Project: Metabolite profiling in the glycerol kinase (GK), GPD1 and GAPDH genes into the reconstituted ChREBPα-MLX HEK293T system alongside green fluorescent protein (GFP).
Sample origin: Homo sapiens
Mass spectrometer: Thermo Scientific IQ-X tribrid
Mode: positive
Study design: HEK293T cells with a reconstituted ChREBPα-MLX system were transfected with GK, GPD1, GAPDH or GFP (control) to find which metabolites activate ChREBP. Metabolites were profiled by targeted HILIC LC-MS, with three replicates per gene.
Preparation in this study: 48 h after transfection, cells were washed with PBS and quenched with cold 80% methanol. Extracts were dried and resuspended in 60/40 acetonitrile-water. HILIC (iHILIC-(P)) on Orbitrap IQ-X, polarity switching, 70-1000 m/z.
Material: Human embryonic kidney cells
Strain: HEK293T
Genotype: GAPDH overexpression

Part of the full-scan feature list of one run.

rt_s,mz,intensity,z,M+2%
402,87.280,1.8e5,-,-
402,208.170,1.6e5,-,-
402,161.131,1.6e5,-,-
402,202.181,1.4e5,-,-
402,291.101,1.4e5,-,-
402,92.037,1.2e5,-,-
402,207.627,1.2e5,-,-
402,148.061,1.0e5,-,-
402,375.225,9.2e4,-,-
402,476.229,8.4e4,-,-
402,313.097,7.1e4,-,-
402,281.063,7.0e4,-,-
402,146.585,6.6e4,-,-
402,253.086,6.2e4,-,-
402,666.133,6.1e4,-,-
402,145.653,5.7e4,-,-
402,97.028,4.9e4,-,-
402,88.022,4.2e4,-,-
402,192.080,4.2e4,-,-
402,245.150,4.0e4,-,-
403,281.026,2.8e5,-,-
403,283.042,1.6e5,-,-
403,165.058,8.2e4,-,-
403,187.127,7.5e4,-,-
403,360.063,7.1e4,-,-
403,172.153,7.1e4,-,-
403,320.146,7.0e4,-,-
403,277.140,4.7e4,-,-
403,80.050,3.9e4,-,-
405,371.114,5.6e5,-,-
405,233.150,1.4e5,-,-
405,242.054,1.2e5,-,-
405,255.108,1.0e5,-,-
405,272.134,7.4e4,-,-
405,123.079,5.2e4,-,-
405,178.108,4.9e4,-,-
406,130.086,3.2e5,-,-
406,397.257,2.9e5,1,-
406,131.045,2.8e5,-,-
406,100.112,2.5e5,-,-
406,163.072,2.5e5,-,-
406,277.090,2.3e5,-,-
406,118.091,2.2e5,-,-
406,168.066,2.0e5,-,-
406,172.116,1.5e5,-,-
406,163.054,1.4e5,-,-
406,150.055,1.4e5,-,-
406,260.150,1.2e5,-,-
406,188.176,1.2e5,-,-
406,429.156,1.1e5,-,-
406,247.167,1.1e5,-,-
406,279.094,1.0e5,-,-
406,212.165,9.6e4,-,-
406,365.175,8.2e4,-,-
406,228.110,7.7e4,-,-
406,298.115,6.9e4,-,-
406,350.139,6.6e4,-,-
406,166.073,6.1e4,-,-
406,200.184,5.7e4,-,-
406,169.097,5.4e4,-,-
406,400.245,5.2e4,-,-
406,272.126,5.1e4,-,-
406,365.208,4.7e4,-,-
406,261.109,4.6e4,-,-
406,241.155,4.2e4,-,-
406,128.143,4.0e4,-,-
408,385.220,4.1e5,-,-
408,112.076,3.9e5,-,-
408,294.112,3.6e5,1,-
408,357.214,3.6e5,1,-
408,332.076,2.8e5,-,-
408,143.082,2.7e5,-,-
408,129.102,2.2e5,-,-
408,197.090,2.2e5,-,-
408,194.118,1.9e5,-,-
408,158.154,1.5e5,-,-
408,269.081,1.4e5,-,-
408,236.059,1.3e5,-,-
408,84.081,1.2e5,-,-
408,207.124,1.2e5,-,-
408,95.060,1.1e5,-,-
408,267.101,1.1e5,-,-
408,300.069,1.0e5,-,-
408,145.061,8.4e4,-,-
408,157.097,7.9e4,-,-
408,119.083,7.6e4,-,-
408,864.383,7.5e4,-,-
408,112.087,7.1e4,-,-
408,82.065,6.4e4,-,-
408,195.123,6.3e4,-,-
408,310.202,6.0e4,-,-
408,103.131,5.8e4,-,-
408,120.102,5.8e4,-,-
408,176.104,5.2e4,-,-
408,165.114,5.0e4,-,-
408,302.136,4.6e4,-,-
408,127.087,4.4e4,-,-
408,186.124,4.2e4,-,-
408,290.241,4.1e4,-,-
408,140.071,4.0e4,-,-
408,440.207,3.8e4,-,-
408,226.144,3.8e4,-,-
408,157.061,3.4e4,-,-
409,290.135,5.4e5,1,-
409,306.062,2.3e5,-,-
409,132.077,2.1e5,-,-
409,125.071,1.6e5,-,-
409,134.027,1.5e5,-,-
409,333.052,1.3e5,-,-
409,421.175,7.9e4,-,-
409,220.647,6.4e4,-,-
411,122.081,6.9e5,-,-
411,227.103,6.8e5,-,-
411,231.098,5.4e5,1,-
411,208.064,4.4e5,-,-
411,180.087,4.4e5,-,-
411,293.081,4.2e5,-,-
411,322.036,4.0e5,-,-
411,266.056,3.6e5,-,-
411,342.167,3.5e5,1,-
411,190.108,3.4e5,-,-
411,88.112,3.4e5,-,-
411,233.059,3.3e5,-,-
411,218.114,3.3e5,1,-
411,286.140,3.3e5,-,-
411,76.039,3.2e5,-,-
411,123.055,2.9e5,-,-
411,234.078,2.6e5,-,-
411,100.039,2.4e5,-,-
411,99.055,2.2e5,-,-
411,235.075,2.2e5,-,-
411,216.087,2.1e5,-,-
411,288.203,2.0e5,-,-
411,306.077,1.9e5,-,-
411,74.096,1.9e5,-,-
411,246.109,1.8e5,-,-
411,352.093,1.6e5,-,-
411,250.082,1.6e5,-,-
411,371.241,1.6e5,-,-
411,321.949,1.5e5,-,-
411,360.141,1.5e5,-,-
411,88.076,1.4e5,-,-
411,260.197,1.4e5,-,-
411,290.172,1.3e5,-,-
411,279.048,1.3e5,-,-
411,304.133,1.3e5,-,-
411,194.154,1.2e5,-,-
411,328.151,1.1e5,-,-
411,304.151,1.1e5,-,-
411,332.146,1.0e5,-,-
411,316.187,1.0e5,-,-
411,283.096,9.7e4,-,-
411,249.158,9.6e4,-,-
411,299.136,9.6e4,-,-
411,101.071,9.0e4,-,-
411,118.063,8.6e4,-,-
411,226.181,8.5e4,-,-
411,435.192,8.0e4,-,-
411,167.082,7.9e4,-,-
411,155.082,7.5e4,-,-
411,388.055,7.4e4,-,-
411,341.219,7.2e4,-,-
411,246.134,6.9e4,-,-
411,260.186,6.8e4,-,-
411,247.104,6.3e4,-,-
411,369.225,6.3e4,-,-
411,252.049,6.1e4,-,-
411,300.203,5.9e4,-,-
411,398.097,5.7e4,-,-
411,389.215,5.5e4,-,-
411,166.098,5.2e4,-,-
411,191.038,5.2e4,-,-
411,344.194,5.1e4,-,-
411,209.165,4.9e4,-,-
411,187.108,4.9e4,-,-
411,210.089,4.8e4,-,-
411,151.097,4.8e4,-,-
411,213.124,4.2e4,-,-
411,257.150,4.2e4,-,-
411,138.066,4.1e4,-,-
411,815.463,4.0e4,-,-
411,185.092,4.0e4,-,-
411,145.050,3.9e4,-,-
411,177.070,3.7e4,-,-
411,149.024,3.7e4,-,-
411,299.101,3.5e4,-,-
411,243.146,3.5e4,-,-
411,402.235,3.4e4,-,-
412,266.124,5.7e5,1,-
412,134.081,4.8e5,-,-
412,184.074,4.7e5,-,-
412,294.119,4.0e5,-,-
412,274.188,9.5e4,-,-
412,408.235,5.8e4,-,-
414,168.077,2.2e5,-,-
414,574.096,1.1e5,-,-
414,228.113,9.8e4,-,-
414,201.621,5.5e4,-,-
414,220.082,5.4e4,-,-
415,163.978,2.4e5,-,-
